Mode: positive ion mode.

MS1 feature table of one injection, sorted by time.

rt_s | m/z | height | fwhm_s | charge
312 | 256.299 | 6.4e3 | 3 | -
312 | 356.279 | 4.7e3 | 3 | 1
313 | 462.342 | 1.2e4 | 3 | 1
313 | 288.291 | 3.9e3 | 3 | -
313 | 228.267 | 3.5e3 | 4 | -
314 | 230.249 | 2.4e4 | 4 | 1
314 | 272.933 | 1.0e4 | 10 | -
314 | 344.280 | 1.9e4 | 3 | 1
316 | 238.216 | 4.8e3 | 4 | 1
317 | 126.989 | 4.6e3 | 83 | -
317 | 239.966 | 1.1e4 | 47 | -
317 | 839.261 | 3.7e3 | 3 | 1
317 | 839.463 | 4.7e3 | 3 | -
317 | 839.862 | 3.4e3 | 3 | -
318 | 839.661 | 4.3e3 | 3 | -
318 | 257.979 | 4.6e3 | 26 | -
319 | 174.127 | 1.5e4 | 3 | 1
320 | 298.274 | 1.8e4 | 3 | 1
320 | 209.191 | 4.5e3 | 5 | -
320 | 320.257 | 6.8e3 | 3 | -
321 | 324.238 | 7.1e3 | 3 | 1
321 | 282.903 | 4.4e3 | 14 | -
321 | 219.899 | 3.8e3 | 8 | -
322 | 168.027 | 3.5e3 | 5 | -
323 | 185.115 | 4.9e3 | 83 | -
323 | 398.374 | 7.2e3 | 3 | 1
324 | 453.169 | 6.2e3 | 6 | 1
325 | 514.316 | 3.6e3 | 4 | 1
325 | 437.193 | 1.8e4 | 4 | 1
325 | 272.933 | 9.4e3 | 3 | -
325 | 415.210 | 5.7e3 | 4 | 1
325 | 358.294 | 1.2e4 | 3 | 1
325 | 760.582 | 4.8e3 | 20 | -
326 | 268.264 | 1.2e4 | 4 | 1
326 | 272.936 | 8.9e3 | 2 | -
327 | 362.173 | 4.7e3 | 4 | -
327 | 521.219 | 4.5e3 | 3 | -
327 | 459.465 | 3.2e4 | 3 | 1
327 | 238.109 | 1.9e4 | 3 | 2
327 | 307.128 | 7.7e3 | 3 | -
327 | 159.076 | 7.3e3 | 3 | -
327 | 482.321 | 6.0e3 | 3 | 1
327 | 325.138 | 8.3e3 | 3 | -
328 | 238.112 | 1.8e4 | 3 | 2
329 | 337.233 | 4.0e3 | 6 | -
329 | 293.210 | 8.5e3 | 6 | 1
330 | 370.294 | 3.0e4 | 3 | 1
330 | 468.308 | 1.8e4 | 3 | 1
330 | 395.326 | 5.0e3 | 4 | 1
330 | 104.107 | 3.4e3 | 4 | -
330 | 253.633 | 3.7e3 | 3 | -
330 | 457.231 | 4.8e3 | 3 | 1
331 | 218.913 | 3.3e4 | 3 | -
331 | 88.953 | 1.7e4 | 1 | -
331 | 448.839 | 1.2e4 | 3 | -
331 | 231.907 | 8.1e3 | 25 | -
331 | 101.950 | 7.9e3 | 1 | -
331 | 192.942 | 3.8e3 | 2 | -
331 | 539.208 | 1.1e4 | 3 | 1
332 | 531.264 | 4.7e3 | 3 | 1
333 | 272.200 | 9.3e3 | 3 | 1
333 | 258.278 | 3.8e3 | 4 | 1
333 | 256.168 | 3.4e3 | 4 | -
334 | 272.933 | 9.0e3 | 7 | -
334 | 318.301 | 4.7e3 | 3 | 1
334 | 288.200 | 2.3e4 | 3 | 1
335 | 231.907 | 5.2e3 | 8 | -
335 | 257.975 | 3.9e3 | 3 | -
336 | 81.521 | 2.0e4 | 189 | -
336 | 455.384 | 1.3e4 | 3 | 1
336 | 426.261 | 4.9e3 | 3 | 1
337 | 382.317 | 1.0e4 | 3 | 1
337 | 272.933 | 9.0e3 | 2 | -
337 | 295.608 | 7.1e3 | 3 | 2
337 | 175.133 | 5.8e3 | 4 | -
337 | 490.289 | 1.9e4 | 3 | 1
337 | 552.261 | 1.4e4 | 3 | 1
337 | 468.531 | 7.2e3 | 2 | -
337 | 569.249 | 5.1e3 | 3 | 1
338 | 262.637 | 7.4e3 | 3 | -
338 | 321.131 | 4.8e3 | 4 | 1
338 | 282.907 | 4.2e3 | 3 | -
339 | 263.201 | 9.3e3 | 3 | -
339 | 396.310 | 8.0e3 | 3 | 1
340 | 452.275 | 7.9e3 | 3 | 1
340 | 272.933 | 8.7e3 | 34 | -
340 | 518.321 | 5.3e3 | 4 | 1
340 | 500.277 | 4.8e3 | 3 | -
340 | 257.975 | 4.0e3 | 2 | -
341 | 266.638 | 1.5e4 | 2 | 2
341 | 516.305 | 6.1e3 | 4 | 1
341 | 350.255 | 5.7e3 | 5 | 1
341 | 542.319 | 7.2e3 | 3 | 1
341 | 578.277 | 4.7e3 | 4 | 1
341 | 542.324 | 7.7e3 | 3 | 1
342 | 266.641 | 1.4e4 | 5 | 2
342 | 282.903 | 4.2e3 | 7 | -
342 | 267.139 | 3.7e3 | 4 | -
342 | 228.270 | 2.6e4 | 4 | 1
344 | 239.969 | 9.6e3 | 4 | -
